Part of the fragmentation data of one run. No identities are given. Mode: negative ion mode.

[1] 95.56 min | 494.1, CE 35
[455.2,22%] [456.2,100%] [457.2,47%] [458.2,66%] [476.2,3%] [479.2,6%]

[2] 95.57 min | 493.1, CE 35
[454.2,49%] [455.3,22%] [456.2,100%] [457.2,38%]

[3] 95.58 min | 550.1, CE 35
[201.9,12%] [219.9,66%] [454.2,100%] [462.3,2%] [465.5,4%] [505.4,3%] [506.3,3%] [512.1,4%] [513.6,7%] [514.4,28%] [531.4,3%]

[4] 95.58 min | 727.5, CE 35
[260.0,4%] [279.3,19%] [295.4,30%] [296.2,5%] [329.4,4%] [368.6,3%] [369.5,4%] [370.3,3%] [373.3,5%] [403.0,5%] [405.5,3%] [415.2,9%] [416.2,4%] [431.4,6%] [447.2,22%] [448.3,6%] [461.5,2%] [466.5,5%] [472.7,3%] [507.4,3%] [531.7,5%] [541.6,2%] [569.9,4%] [580.9,3%] [581.6,3%] [589.0,5%] [589.7,3%] [590.5,12%] [602.2,4%] [607.6,8%] [666.8,3%] [681.3,85%] [682.4,100%] [684.0,2%] [692.0,14%] [710.2,12%]

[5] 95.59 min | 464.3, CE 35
[140.0,3%] [403.4,100%] [404.4,60%] [421.4,2%] [422.3,2%]

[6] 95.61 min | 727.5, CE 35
[206.9,5%] [253.3,6%] [277.3,20%] [294.2,4%] [295.3,39%] [296.3,14%] [311.3,11%] [312.6,9%] [329.4,24%] [330.3,4%] [369.1,17%] [370.1,6%] [373.3,4%] [428.1,15%] [432.0,5%] [432.9,6%] [447.4,11%] [448.2,9%] [449.6,4%] [465.4,8%] [471.7,7%] [589.4,12%] [590.5,10%] [607.6,12%] [608.4,5%] [612.4,5%] [618.5,6%] [630.2,4%] [642.8,16%] [681.2,98%] [682.3,100%] [682.9,11%] [684.2,6%] [688.5,5%] [692.2,17%] [710.0,10%]

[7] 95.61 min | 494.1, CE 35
[436.4,2%] [455.3,24%] [456.2,100%] [457.3,44%] [458.2,69%] [475.6,3%] [479.3,6%]

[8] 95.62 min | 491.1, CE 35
[452.2,3%] [454.2,100%] [455.2,64%] [456.3,3%]

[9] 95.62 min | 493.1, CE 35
[454.2,49%] [455.4,31%] [456.3,100%] [457.3,38%]

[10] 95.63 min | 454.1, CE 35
[200.8,100%] [201.9,4%] [218.8,3%] [327.1,2%] [407.3,10%] [408.5,3%] [417.3,4%] [418.6,3%] [419.3,5%] [439.4,23%]

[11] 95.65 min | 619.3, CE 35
[223.0,5%] [241.1,33%] [242.0,2%] [259.3,10%] [260.2,3%] [303.3,100%] [304.4,22%] [315.1,47%] [316.1,3%] [439.2,55%] [440.3,9%] [574.1,2%]

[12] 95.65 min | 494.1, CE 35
[447.4,2%] [455.3,27%] [456.2,100%] [457.2,58%] [458.2,67%] [475.3,2%] [479.3,4%]

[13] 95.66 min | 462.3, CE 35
[140.1,4%] [196.0,87%] [265.3,26%] [401.3,100%] [418.4,3%] [419.3,3%] [424.6,2%] [426.1,17%] [427.2,3%] [444.2,5%] [445.3,7%] [446.7,4%] [447.4,9%]

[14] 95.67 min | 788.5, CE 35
[279.3,58%] [329.4,15%] [441.2,3%] [442.3,3%] [454.4,4%] [455.7,23%] [456.3,69%] [457.2,100%] [458.2,70%] [465.3,3%] [526.4,15%] [742.6,5%] [749.6,12%] [750.7,17%] [751.6,14%] [752.5,9%] [769.9,4%]

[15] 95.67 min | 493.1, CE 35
[454.2,50%] [455.3,32%] [456.2,100%] [457.2,70%]

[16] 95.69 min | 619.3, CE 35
[223.0,4%] [241.0,31%] [259.3,10%] [260.2,2%] [303.3,100%] [304.3,17%] [315.1,41%] [316.1,3%] [333.2,2%] [439.2,51%] [440.3,8%] [574.3,3%]

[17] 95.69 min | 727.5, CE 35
[231.5,3%] [259.3,3%] [277.3,22%] [279.3,3%] [281.4,3%] [292.5,3%] [293.5,5%] [295.3,83%] [329.4,19%] [338.2,8%] [369.0,20%] [383.5,4%] [397.2,6%] [401.3,4%] [403.3,3%] [431.1,7%] [434.1,5%] [447.3,9%] [449.3,7%] [465.5,4%] [474.1,4%] [555.1,3%] [589.5,37%] [607.1,4%] [607.7,10%] [653.5,4%] [655.3,4%] [665.6,4%] [669.1,3%] [677.6,6%] [680.7,44%] [681.4,100%] [682.4,3%] [683.1,3%] [691.1,14%] [709.2,14%]

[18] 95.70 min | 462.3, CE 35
[139.9,7%] [196.1,93%] [209.1,4%] [224.1,2%] [265.3,26%] [373.6,2%] [401.3,100%] [418.3,5%] [419.4,7%] [420.4,2%] [426.2,25%] [443.2,3%] [444.4,6%] [445.5,9%] [447.4,14%]

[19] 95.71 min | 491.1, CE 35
[454.2,100%] [455.2,46%]

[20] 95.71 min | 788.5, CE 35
[279.3,64%] [329.3,29%] [442.4,3%] [443.3,5%] [454.4,8%] [455.5,16%] [456.2,99%] [457.3,92%] [458.2,100%] [465.5,3%] [508.4,5%] [526.4,17%] [741.7,3%] [742.6,5%] [749.8,10%] [750.7,22%] [751.7,15%] [752.5,8%]

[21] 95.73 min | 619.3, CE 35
[205.2,2%] [223.1,2%] [241.0,32%] [259.3,9%] [260.4,3%] [303.3,100%] [304.3,24%] [315.1,44%] [316.1,3%] [333.1,3%] [439.2,51%] [440.3,13%]

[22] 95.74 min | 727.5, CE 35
[274.9,5%] [277.4,41%] [279.4,4%] [291.1,5%] [293.2,6%] [295.3,71%] [296.3,4%] [297.5,4%] [311.3,14%] [329.4,9%] [349.4,4%] [364.5,5%] [365.4,3%] [369.0,32%] [372.8,5%] [386.3,3%] [391.3,4%] [403.2,7%] [405.2,5%] [415.3,12%] [422.3,3%] [431.2,6%] [447.2,7%] [449.1,5%] [525.2,5%] [581.2,15%] [589.4,14%] [607.7,13%] [627.5,7%] [659.5,8%] [669.2,8%] [673.3,4%] [679.4,3%] [680.7,23%] [681.4,100%] [709.0,15%]

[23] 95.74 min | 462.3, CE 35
[140.1,5%] [152.9,2%] [196.0,100%] [265.3,20%] [378.2,3%] [401.3,91%] [418.3,3%] [419.4,7%] [424.2,4%] [426.1,19%] [444.5,3%] [445.5,8%] [447.4,17%]

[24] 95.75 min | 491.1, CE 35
[454.2,100%] [455.2,56%] [456.3,2%]

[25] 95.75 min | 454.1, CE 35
[200.8,100%] [201.9,3%] [215.8,4%] [218.9,2%] [407.4,15%] [419.2,6%] [436.3,2%] [439.3,29%]

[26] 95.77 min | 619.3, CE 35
[223.1,2%] [241.1,21%] [259.3,10%] [303.3,100%] [315.2,36%] [333.2,3%] [439.3,36%]

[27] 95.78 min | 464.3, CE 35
[403.3,100%] [404.4,4%] [421.3,2%]

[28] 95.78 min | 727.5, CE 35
[277.1,12%] [279.4,5%] [293.3,4%] [294.3,2%] [295.3,81%] [296.2,2%] [297.3,5%] [329.5,13%] [369.0,13%] [383.2,2%] [396.5,4%] [401.4,2%] [415.3,4%] [431.2,2%] [449.2,2%] [502.4,2%] [514.3,3%] [546.7,3%] [555.7,4%] [569.3,3%] [581.1,4%] [589.5,27%] [611.5,5%] [624.2,3%] [627.0,4%] [667.2,5%] [680.7,54%] [681.4,100%] [691.4,12%] [704.1,2%] [708.8,7%] [709.5,3%]

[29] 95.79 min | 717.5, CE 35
[293.5,49%] [294.4,18%] [309.1,23%] [339.5,26%] [357.2,20%] [363.5,21%] [383.0,24%] [387.1,56%] [416.2,25%] [431.3,25%] [446.3,57%] [452.5,37%] [456.4,52%] [457.3,17%] [465.6,24%] [468.7,28%] [494.4,19%] [546.4,62%] [557.3,26%] [588.0,35%] [598.9,20%] [619.6,35%] [628.9,18%] [649.5,17%] [654.6,22%] [664.6,35%] [667.7,25%] [671.3,96%] [673.4,63%] [674.4,25%] [680.6,76%] [681.3,63%] [682.4,100%] [698.8,29%] [714.3,20%] [717.5,25%]

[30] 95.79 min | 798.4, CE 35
[270.5,3%] [274.7,2%] [279.1,3%] [295.3,5%] [327.0,3%] [355.1,2%] [416.4,5%] [432.3,9%] [443.5,4%] [453.4,10%] [454.3,100%] [466.2,2%] [468.2,94%] [487.0,3%] [495.2,11%] [531.3,5%] [638.6,5%] [675.6,6%] [676.5,4%] [684.8,3%] [710.6,2%] [735.8,5%] [751.6,37%] [752.6,16%] [754.4,6%] [761.3,4%] [762.5,63%] [779.9,2%]

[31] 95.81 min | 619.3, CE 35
[223.1,4%] [241.0,28%] [259.2,11%] [303.3,100%] [315.2,39%] [333.2,3%] [439.3,38%] [582.6,3%]

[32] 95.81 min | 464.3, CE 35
[140.0,2%] [403.4,100%] [404.4,4%] [421.4,2%]

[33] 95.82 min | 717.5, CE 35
[271.3,10%] [302.9,7%] [329.2,12%] [368.9,8%] [385.1,8%] [389.0,23%] [390.2,6%] [399.6,8%] [403.2,11%] [408.7,17%] [419.2,40%] [427.6,8%] [431.2,28%] [445.4,13%] [449.6,17%] [480.9,11%] [485.4,13%] [571.3,8%] [589.5,13%] [607.1,25%] [645.2,9%] [647.5,13%] [649.3,12%] [656.0,8%] [657.2,7%] [670.9,15%] [671.6,31%] [673.4,11%] [679.2,21%] [680.4,9%] [681.6,31%] [682.6,100%] [685.5,8%] [698.4,92%] [699.4,49%] [713.5,18%]

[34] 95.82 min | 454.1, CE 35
[200.9,100%] [201.9,2%] [215.9,4%] [219.0,2%] [256.8,3%] [407.4,18%] [408.5,5%] [409.8,2%] [417.4,5%] [418.3,2%] [419.4,8%] [436.9,4%] [439.2,29%]

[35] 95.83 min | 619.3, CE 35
[241.1,39%] [242.0,8%] [259.2,6%] [260.3,12%] [303.3,50%] [304.3,100%] [305.3,13%] [315.1,43%] [316.1,26%] [317.0,5%] [439.4,27%] [440.4,62%] [441.4,10%] [458.3,3%] [520.7,3%] [585.2,3%] [586.4,2%] [603.2,6%]

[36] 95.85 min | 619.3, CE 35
[223.0,4%] [241.0,28%] [259.3,11%] [303.3,100%] [315.1,48%] [333.0,4%] [439.3,44%]

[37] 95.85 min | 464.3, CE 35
[140.0,2%] [403.4,100%] [404.3,5%] [421.4,3%]

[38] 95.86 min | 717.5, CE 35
[241.4,48%] [251.0,18%] [283.5,12%] [295.4,30%] [315.8,70%] [378.5,23%] [389.3,42%] [412.3,12%] [419.4,12%] [433.6,11%] [435.5,44%] [449.5,78%] [455.4,11%] [464.6,26%] [465.7,11%] [466.5,13%] [475.4,16%] [484.3,15%] [485.0,19%] [493.1,14%] [537.3,37%] [548.2,29%] [614.2,21%] [626.2,23%] [643.3,39%] [653.6,12%] [657.8,33%] [667.5,30%] [670.2,32%] [671.5,58%] [672.9,36%] [680.8,62%] [681.6,88%] [682.4,44%] [697.6,29%] [698.7,100%]

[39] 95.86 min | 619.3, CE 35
[223.0,2%] [241.1,29%] [242.0,9%] [259.2,11%] [260.2,10%] [303.2,54%] [304.3,100%] [305.4,11%] [315.1,35%] [316.1,13%] [317.3,5%] [333.0,3%] [439.2,22%] [440.3,55%] [441.4,7%] [503.6,2%] [575.2,3%] [603.4,4%]

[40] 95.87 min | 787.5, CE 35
[279.3,4%] [327.3,3%] [441.0,5%] [454.3,11%] [455.4,18%] [456.2,100%] [457.2,32%] [464.5,4%] [744.9,3%] [748.7,7%] [749.4,4%] [750.5,10%] [751.6,8%]

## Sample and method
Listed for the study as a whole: food metagenome, blank sample
Mass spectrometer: LTQ-FT (Thermo Fisher Scientific)
Run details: food: Pork hum; organism: food metagenome
Data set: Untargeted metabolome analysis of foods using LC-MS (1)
